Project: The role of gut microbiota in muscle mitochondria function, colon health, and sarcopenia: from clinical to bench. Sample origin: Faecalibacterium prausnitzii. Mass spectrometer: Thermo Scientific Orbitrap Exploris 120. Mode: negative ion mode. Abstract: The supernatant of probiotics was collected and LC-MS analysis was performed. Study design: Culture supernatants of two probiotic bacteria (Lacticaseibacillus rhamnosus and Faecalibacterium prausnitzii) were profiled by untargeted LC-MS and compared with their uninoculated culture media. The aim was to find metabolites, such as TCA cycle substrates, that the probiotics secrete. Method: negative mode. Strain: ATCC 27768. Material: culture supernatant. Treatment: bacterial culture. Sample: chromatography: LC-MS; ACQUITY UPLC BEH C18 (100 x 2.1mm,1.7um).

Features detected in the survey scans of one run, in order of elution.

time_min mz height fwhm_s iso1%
3.58 577.8 4.3e5 3 -
3.58 387.2 4.2e5 7 -
3.58 383.2 3.9e5 5 -
3.58 495.2 3.8e5 7 -
3.58 794.4 3.7e5 5 -
3.58 283.3 3.7e5 8 -
3.58 296.1 3.7e5 2 -
3.58 519.3 3.4e5 7 -
3.58 421.2 2.9e5 3 -
3.58 86.0 2.5e5 4 -
3.58 466.2 2.5e5 7 -
3.58 193.0 2.2e5 4 -
3.58 467.2 2.0e5 7 -
3.58 725.4 1.6e5 3 -
3.59 172.1 2.8e6 3 -
3.59 267.1 1.6e6 3 -
3.59 757.4 9.9e5 3 36
3.59 174.1 8.3e5 5 -
3.59 359.2 7.2e5 3 -
3.59 168.0 7.0e5 3 -
3.59 276.1 7.0e5 3 -
3.59 568.3 5.3e5 3 -
3.59 991.5 4.2e5 3 52
3.59 673.3 3.9e5 5 -
3.59 648.3 3.5e5 3 -
3.59 683.3 3.3e5 5 60
3.59 421.7 2.9e5 6 -
3.59 197.0 2.9e5 2 -
3.59 794.9 2.7e5 4 -
3.59 85.0 2.4e5 5 -
3.59 844.4 1.4e5 4 -
3.60 414.2 2.0e6 3 -
3.60 309.1 1.7e6 3 15
3.60 457.2 1.2e6 3 -
3.60 255.2 6.0e5 17 -
3.60 307.1 5.7e5 5 -
3.60 300.1 5.6e5 5 -
3.60 239.1 5.1e5 3 -
3.60 441.2 4.8e5 5 -
3.60 100.0 4.8e5 4 -
